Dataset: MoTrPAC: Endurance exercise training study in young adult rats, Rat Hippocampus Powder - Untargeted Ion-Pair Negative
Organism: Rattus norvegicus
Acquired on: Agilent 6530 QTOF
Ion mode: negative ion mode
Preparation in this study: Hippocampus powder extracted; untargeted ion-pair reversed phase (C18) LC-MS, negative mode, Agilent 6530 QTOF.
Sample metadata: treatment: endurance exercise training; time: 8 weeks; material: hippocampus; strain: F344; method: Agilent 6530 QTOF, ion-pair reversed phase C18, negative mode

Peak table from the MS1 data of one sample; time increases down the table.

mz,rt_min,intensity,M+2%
1154.110,8.11,1.3e3,-
848.038,8.11,1.2e3,-
699.075,8.13,2.0e3,-
839.037,8.13,1.1e3,-
721.056,8.15,1.4e3,-
1051.946,8.33,4.4e3,12
505.001,8.33,1.2e3,-
61.989,8.35,4.3e3,-
957.970,8.35,2.9e3,-
1062.018,8.35,1.8e3,-
1037.931,8.35,1.3e3,-
130.945,8.36,1.9e3,-
434.072,8.36,1.4e3,-
611.143,8.36,1.2e3,-
463.012,8.38,1.3e3,-
658.260,8.38,1.1e3,-
116.929,8.41,1.0e3,-
526.027,8.48,4.1e3,-
461.998,8.48,2.3e3,-
1118.084,8.48,1.7e3,-
653.140,8.48,1.5e3,-
535.018,8.48,1.5e3,-
450.041,8.50,4.0e3,-
504.046,8.50,3.6e3,-
1056.185,8.50,3.5e3,-
731.079,8.50,3.2e3,-
1098.098,8.50,2.9e3,-
889.135,8.50,2.4e3,-
900.125,8.50,2.3e3,-
63.294,8.50,2.3e3,-
670.092,8.50,1.9e3,-
64.745,8.50,1.7e3,-
1013.163,8.50,1.7e3,-
814.073,8.50,1.6e3,-
1087.152,8.50,1.4e3,-
62.493,8.50,1.4e3,-
907.606,8.50,1.4e3,-
472.085,8.50,1.4e3,-
953.148,8.50,1.3e3,-
61.696,8.51,4.1e3,-
63.455,8.51,3.5e3,-
62.280,8.51,2.5e3,-
793.045,8.51,2.5e3,-
78.961,8.51,2.3e3,-
1071.152,8.51,2.3e3,-
74.274,8.51,2.2e3,-
91.699,8.51,1.9e3,-
80.742,8.51,1.7e3,-
62.174,8.51,1.6e3,-
81.931,8.51,1.6e3,-
1077.181,8.51,1.4e3,-
319.038,8.51,1.4e3,-
64.261,8.51,1.3e3,-
127.430,8.51,1.3e3,-
126.793,8.51,1.3e3,-
76.128,8.51,1.2e3,-
884.285,8.51,1.0e3,-
60.275,8.51,1.0e3,-
60.011,8.53,4.5e3,-
61.062,8.53,3.6e3,-
587.148,8.53,3.5e3,-
124.245,8.53,3.4e3,-
59.803,8.53,3.1e3,-
79.268,8.53,2.8e3,-
885.624,8.53,2.4e3,-
62.226,8.53,2.1e3,-
91.794,8.53,2.1e3,-
80.446,8.53,2.1e3,-
102.108,8.53,2.1e3,-
61.856,8.53,2.0e3,-
89.837,8.53,2.0e3,-
688.498,8.53,1.9e3,-
100.808,8.53,1.9e3,-
707.135,8.53,1.8e3,-
60.747,8.53,1.7e3,-
666.102,8.53,1.6e3,-
90.767,8.53,1.5e3,-
61.272,8.53,1.4e3,-
89.699,8.53,1.3e3,-
558.067,8.53,1.2e3,-
89.885,8.53,1.2e3,-
62.121,8.53,1.2e3,-
163.144,8.53,1.0e3,-
59.881,8.55,4.6e3,-
59.910,8.55,4.1e3,-
61.115,8.55,3.7e3,-
60.038,8.55,3.4e3,-
61.169,8.55,3.2e3,-
79.328,8.55,3.0e3,-
60.065,8.55,2.9e3,-
61.617,8.55,2.8e3,-
100.678,8.55,2.7e3,-
89.744,8.55,2.7e3,-
80.565,8.55,2.7e3,-
59.854,8.55,2.6e3,-
61.010,8.55,2.5e3,-
80.504,8.55,2.5e3,-
80.625,8.55,2.5e3,-
80.684,8.55,2.3e3,-
79.210,8.55,2.3e3,-
102.173,8.55,2.1e3,-
81.871,8.55,2.1e3,-
100.744,8.55,2.0e3,-
100.872,8.55,1.9e3,-
89.651,8.55,1.9e3,-
62.386,8.55,1.8e3,-
60.826,8.55,1.7e3,-
74.232,8.55,1.6e3,-
61.537,8.55,1.6e3,-
124.310,8.55,1.6e3,-
103.675,8.55,1.4e3,-
74.144,8.55,1.3e3,-
51.300,8.55,1.0e3,-
1059.158,8.56,3.5e3,-
429.062,8.56,3.5e3,-
61.776,8.56,2.6e3,-
91.888,8.56,2.3e3,-
79.150,8.56,2.1e3,-
107.578,8.56,1.5e3,-
63.132,8.56,1.4e3,-
126.685,8.56,1.4e3,-
83.127,8.56,1.2e3,-
51.229,8.56,1.2e3,-
61.380,8.56,1.2e3,-
1070.148,8.58,3.6e3,-
888.632,8.58,3.6e3,-
896.615,8.58,2.8e3,-
1160.139,8.58,2.7e3,29
797.103,8.58,2.3e3,-
738.085,8.58,2.2e3,-
749.038,8.58,2.1e3,-
63.616,8.58,1.9e3,-
63.374,8.58,1.8e3,-
126.578,8.58,1.7e3,-
65.234,8.58,1.6e3,-
81.752,8.58,1.5e3,-
63.346,8.58,1.4e3,-
93.770,8.58,1.3e3,-
815.028,8.58,1.1e3,-
91.748,8.58,1.1e3,-
1168.061,8.58,9.8e2,-
1096.101,8.60,3.9e3,-
899.623,8.60,3.3e3,-
368.038,8.60,3.2e3,-
886.124,8.60,1.8e3,-
52.854,8.60,1.7e3,-
1099.105,8.60,1.4e3,-
54.576,8.60,1.2e3,-
732.076,8.60,1.2e3,-
511.064,8.60,1.2e3,-
1141.107,8.60,1.2e3,-
67.032,8.60,1.1e3,-
576.075,8.60,1.1e3,-
56.245,8.60,1.1e3,-
543.998,8.60,1.1e3,-
65.149,8.60,1.1e3,-
66.704,8.60,1.0e3,-
606.086,8.61,4.1e3,-
1100.116,8.61,3.9e3,31
794.060,8.61,3.3e3,-
1081.139,8.61,3.3e3,-
1084.647,8.61,2.9e3,-
1182.121,8.61,2.5e3,-
942.114,8.61,2.4e3,-
507.019,8.61,1.8e3,-
586.049,8.61,1.8e3,-
451.043,8.61,1.2e3,-
445.031,8.61,1.1e3,-
463.993,8.61,1.0e3,-
1163.104,8.63,3.3e3,25
822.059,8.63,1.9e3,-
453.015,8.63,1.8e3,-
1122.109,8.63,1.4e3,-
942.616,8.63,1.3e3,-
1162.085,8.63,1.2e3,-
513.036,8.65,3.8e3,-
915.109,8.65,3.6e3,-
516.011,8.65,3.0e3,-
1106.126,8.65,2.8e3,-
1185.093,8.65,2.7e3,-
835.059,8.65,1.9e3,-
1191.105,8.65,1.3e3,-
537.994,8.65,1.2e3,-
885.057,8.66,3.7e3,-
532.044,8.66,3.3e3,-
568.046,8.66,2.7e3,-
819.084,8.66,2.1e3,-
1011.311,8.66,2.1e3,-
816.046,8.66,2.0e3,-
608.030,8.66,1.9e3,-
937.092,8.66,1.8e3,-
879.039,8.66,1.4e3,-
614.046,8.66,1.3e3,-
535.018,8.68,2.3e3,-
970.034,8.68,2.1e3,-
710.116,8.68,1.5e3,-
955.974,8.73,1.3e3,-
1096.287,8.73,1.1e3,-
984.996,8.73,1.1e3,-
1051.945,8.75,1.2e3,-
731.093,8.75,1.1e3,-
306.077,8.76,2.8e3,-
528.139,8.76,2.7e3,-
853.217,8.76,2.3e3,19
875.202,8.76,2.0e3,-
897.187,8.76,1.1e3,-
608.100,8.80,1.0e3,-
685.965,8.81,1.3e3,-
505.002,8.83,1.2e3,-
130.945,8.86,1.7e3,-
600.988,8.86,1.5e3,-
463.011,8.90,1.2e3,-
628.067,8.91,1.0e3,-
61.989,8.95,4.0e3,-
697.092,8.95,1.3e3,-
675.108,8.96,2.4e3,-
59.014,8.96,1.4e3,-
853.218,8.96,1.2e3,-
528.139,8.98,2.5e3,-
962.180,9.00,3.7e3,-
677.090,9.00,3.3e3,-
650.099,9.00,2.2e3,-
984.163,9.00,2.2e3,-
1024.154,9.00,2.0e3,-
734.070,9.00,1.6e3,-
996.174,9.00,1.6e3,-
1140.289,9.00,1.4e3,-
756.055,9.00,1.3e3,-
1162.270,9.00,1.1e3,-
871.172,9.00,1.0e3,-
1118.307,9.01,2.2e3,-
740.085,9.01,2.2e3,-
671.078,9.01,1.8e3,-
974.205,9.01,1.3e3,-
713.071,9.01,1.2e3,-
733.047,9.01,1.2e3,-
972.172,9.01,1.2e3,-
844.359,9.03,2.6e3,-
1090.751,9.03,1.6e3,-
802.312,9.03,1.4e3,-
1102.743,9.03,1.1e3,-
948.171,9.03,1.1e3,-
928.209,9.05,1.2e3,-
304.077,9.05,1.1e3,-
938.212,9.05,1.0e3,-
652.171,9.06,2.8e3,-
482.102,9.06,1.4e3,-
261.073,9.08,4.0e3,-
667.063,9.08,2.7e3,56
712.073,9.08,2.2e3,-
275.089,9.08,1.9e3,-
731.103,9.08,1.6e3,-
950.188,9.08,1.4e3,-
1091.253,9.08,1.3e3,-
1102.245,9.08,1.3e3,-
661.127,9.08,1.0e3,-
1112.735,9.08,1.0e3,-
247.058,9.10,2.9e3,-
773.196,9.10,1.6e3,-
939.204,9.10,1.5e3,-
895.205,9.10,1.3e3,-
303.121,9.10,1.3e3,-
1029.221,9.10,1.2e3,-
1166.273,9.10,1.2e3,-
918.196,9.11,1.1e3,-
881.189,9.13,2.2e3,-
1007.240,9.13,1.1e3,-
1097.252,9.15,4.4e3,40
1119.233,9.15,2.8e3,49
279.010,9.15,2.5e3,-
1039.026,9.15,1.6e3,-
903.171,9.15,1.4e3,-
1141.215,9.16,1.5e3,70
507.083,9.16,1.2e3,-
1170.205,9.18,1.3e3,-
397.036,9.20,1.9e3,-
391.019,9.20,1.1e3,-
1148.225,9.20,1.1e3,49
844.163,9.21,3.6e3,-
117.020,9.21,3.5e3,-
822.180,9.23,3.8e3,-
304.062,9.23,1.5e3,-
558.054,9.23,1.4e3,-
557.090,9.23,1.3e3,-
768.126,9.23,1.3e3,-
866.145,9.25,1.7e3,-
564.064,9.25,1.4e3,-
769.089,9.25,1.3e3,-
868.140,9.26,2.7e3,-
1057.193,9.26,1.3e3,-
1079.179,9.26,1.1e3,-
888.128,9.26,1.0e3,-
720.099,9.28,3.2e3,-
824.176,9.28,2.5e3,-
236.024,9.28,2.4e3,-
805.076,9.28,2.0e3,-
982.184,9.28,1.9e3,-
931.135,9.28,1.8e3,-
59.014,9.28,1.2e3,-
837.087,9.30,3.3e3,-
61.989,9.30,2.8e3,-
815.105,9.30,2.5e3,-
322.045,9.30,2.3e3,-
717.126,9.30,2.0e3,-
783.096,9.30,1.8e3,-
711.106,9.30,1.8e3,-
820.047,9.30,1.4e3,-
404.150,9.30,1.3e3,-
953.118,9.30,1.1e3,-
711.029,9.31,4.2e3,-
798.067,9.31,2.0e3,-
648.033,9.31,1.8e3,-
951.133,9.31,1.8e3,-
973.113,9.31,1.5e3,-
956.076,9.31,1.0e3,-
672.006,9.33,4.6e3,-
1197.051,9.33,2.4e3,-
650.027,9.33,1.7e3,-
1177.196,9.33,1.6e3,-
934.097,9.33,1.6e3,-
685.004,9.33,1.3e3,-
756.984,9.33,1.2e3,-
133.015,9.35,2.9e3,-
691.045,9.35,1.4e3,-
1169.056,9.35,1.2e3,-
912.113,9.35,1.2e3,-
1054.016,9.36,1.7e3,-
787.112,9.38,3.8e3,-
778.045,9.38,2.2e3,-
664.973,9.38,2.2e3,-
810.170,9.38,1.4e3,-
975.111,9.40,1.3e3,-
800.032,9.40,1.0e3,-
1010.075,9.40,9.9e2,-
643.117,9.43,3.8e3,-
819.073,9.43,3.2e3,15
346.056,9.43,2.8e3,-
841.054,9.43,1.6e3,-
954.126,9.43,1.5e3,24
1036.317,9.43,1.2e3,-
837.039,9.43,1.1e3,-
1142.113,9.43,1.1e3,-
1016.099,9.45,2.4e3,-
994.115,9.45,2.4e3,-
580.056,9.45,2.4e3,-
732.065,9.45,2.0e3,-
325.073,9.45,1.8e3,-
890.135,9.45,1.7e3,-
259.023,9.45,1.4e3,-
997.085,9.45,1.2e3,-
742.114,9.46,2.7e3,-
931.161,9.46,2.4e3,-
953.136,9.46,2.4e3,-
982.091,9.46,1.5e3,-
284.090,9.46,1.3e3,-
88.041,9.46,1.3e3,-
755.107,9.46,1.0e3,-
521.105,9.48,3.2e3,-
1038.081,9.48,1.5e3,-
499.128,9.50,2.5e3,-
130.051,9.50,2.2e3,-
1044.096,9.50,1.5e3,-
477.147,9.50,1.1e3,-
1095.043,9.51,4.5e3,-
387.043,9.51,2.1e3,-
507.140,9.51,1.2e3,-
582.055,9.51,1.1e3,-
546.106,9.51,1.0e3,-
708.104,9.53,2.1e3,-
759.111,9.53,2.1e3,-
710.042,9.53,1.7e3,-
937.149,9.53,1.6e3,-
976.117,9.53,1.5e3,-
505.061,9.53,1.4e3,-
718.140,9.53,1.2e3,-
799.071,9.53,1.1e3,-
1004.115,9.55,4.5e3,-
415.035,9.55,3.6e3,-
1000.110,9.55,3.2e3,19
1028.106,9.55,2.9e3,29
543.087,9.55,2.1e3,-
688.061,9.55,1.8e3,-
1026.097,9.55,1.7e3,-
435.119,9.55,1.6e3,-
740.117,9.55,1.6e3,-
1020.087,9.55,1.5e3,-
998.100,9.55,1.5e3,-
907.073,9.55,1.2e3,-
409.021,9.55,1.2e3,-
1040.062,9.55,1.1e3,-
929.051,9.55,1.0e3,-
612.143,9.56,1.5e3,-
653.078,9.58,3.0e3,-
612.065,9.58,1.9e3,-
1177.155,9.58,1.5e3,-
397.086,9.58,1.4e3,-
456.048,9.60,3.3e3,-
478.030,9.60,1.7e3,-
610.058,9.60,1.3e3,-
697.046,9.60,1.2e3,-
